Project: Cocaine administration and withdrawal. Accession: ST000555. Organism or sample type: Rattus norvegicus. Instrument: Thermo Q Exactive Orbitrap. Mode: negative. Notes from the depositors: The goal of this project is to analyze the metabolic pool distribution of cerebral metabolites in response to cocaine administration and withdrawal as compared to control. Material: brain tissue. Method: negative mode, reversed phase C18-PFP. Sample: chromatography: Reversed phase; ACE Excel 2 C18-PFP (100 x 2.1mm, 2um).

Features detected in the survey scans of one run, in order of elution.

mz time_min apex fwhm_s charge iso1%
895.7 6.19 8.2e3 10 - -
836.0 6.19 8.1e3 4 - -
961.6 6.19 7.8e3 9 - -
762.6 6.19 7.4e3 6 1 69
360.4 6.19 7.0e3 11 - -
810.0 6.20 3.3e4 4 1 82
904.7 6.20 1.7e4 10 - -
855.7 6.20 1.6e4 8 - -
740.6 6.20 1.5e4 10 - -
884.1 6.20 1.2e4 4 - -
898.1 6.20 1.1e4 4 - -
847.3 6.20 1.0e4 10 - -
634.0 6.20 6.7e3 3 - -
806.3 6.21 2.8e4 10 - -
738.5 6.21 2.3e4 4 1 63
842.1 6.21 1.9e4 7 1 82
776.4 6.21 1.7e4 10 - -
656.5 6.21 1.4e4 2 - -
815.3 6.21 1.2e4 3 - -
855.3 6.21 1.1e4 8 - -
963.9 6.21 7.4e3 3 - -
228.5 6.21 7.4e3 3 - -
939.8 6.22 2.2e4 7 1 73
915.7 6.22 2.1e4 8 - -
890.3 6.22 2.0e4 10 - -
820.2 6.22 1.9e4 10 - -
686.9 6.22 1.4e4 4 - -
918.6 6.22 1.2e4 4 1 57
883.2 6.22 1.1e4 6 - -
770.4 6.22 8.9e3 7 - -
886.8 6.22 8.8e3 5 - -
648.6 6.22 8.2e3 8 - -
947.5 6.22 8.0e3 4 - -
775.8 6.22 7.9e3 4 - -
992.3 6.22 7.3e3 5 - -
922.0 6.22 7.1e3 5 - -
997.4 6.22 7.0e3 4 - -
441.3 6.22 2.3e4 3 - -
904.1 6.22 2.2e4 6 1 72
822.7 6.22 1.7e4 4 - -
425.4 6.22 1.6e4 2 - -
814.6 6.22 1.1e4 2 - -
354.4 6.22 9.8e3 3 - -
990.1 6.22 9.5e3 3 - -
954.2 6.22 9.2e3 7 1 48
866.3 6.22 8.6e3 6 1 86
793.7 6.22 8.6e3 2 - -
632.7 6.22 8.5e3 3 - -
887.9 6.22 8.4e3 3 - -
957.4 6.22 7.8e3 7 - -
651.2 6.22 7.4e3 5 - -
839.0 6.22 7.3e3 3 - -
837.9 6.22 7.0e3 3 - -
810.4 6.23 3.7e4 2 - -
939.2 6.23 2.0e4 5 - -
845.6 6.23 1.4e4 6 - -
663.7 6.23 1.1e4 3 - -
728.7 6.23 9.5e3 9 - -
830.1 6.23 8.7e3 7 - -
770.9 6.23 8.4e3 6 - -
977.9 6.23 7.9e3 4 - -
956.2 6.23 7.7e3 6 - -
983.5 6.23 7.4e3 5 - -
950.1 6.24 1.6e4 4 1 91
884.9 6.24 1.6e4 3 - -
962.2 6.24 1.1e4 5 - -
911.6 6.24 1.1e4 14 1 77
854.3 6.24 1.0e4 2 - -
986.6 6.24 9.9e3 2 1 68
811.8 6.24 9.8e3 9 - -
942.0 6.24 9.2e3 4 - -
901.4 6.24 9.2e3 3 - -
860.2 6.24 8.8e3 5 - -
937.0 6.24 8.3e3 4 - -
880.0 6.24 6.9e3 5 - -
326.8 6.24 6.7e3 6 - -
398.9 6.25 2.2e4 2 1 30
951.4 6.25 1.9e4 4 1 57
843.3 6.25 1.5e4 8 - -
979.6 6.25 1.4e4 4 1 41
948.5 6.25 1.2e4 3 1 69
881.1 6.25 1.1e4 4 - -
896.4 6.25 1.1e4 3 1 69
923.8 6.25 1.1e4 5 - -
898.9 6.25 1.1e4 4 1 82
909.5 6.25 1.1e4 4 1 84
995.5 6.25 9.5e3 3 - -
328.8 6.25 9.0e3 2 - -
644.9 6.25 9.0e3 4 - -
968.3 6.25 8.9e3 5 1 61
977.2 6.25 8.5e3 4 - -
861.3 6.25 8.4e3 12 - -
974.9 6.25 8.2e3 6 1 73
962.5 6.25 7.9e3 2 - -
845.0 6.25 7.4e3 5 - -
220.9 6.25 7.3e3 7 - -
815.8 6.25 6.7e3 2 - -
959.3 6.25 6.7e3 4 - -
354.9 6.26 2.5e4 3 - -
926.1 6.26 1.1e4 3 - -
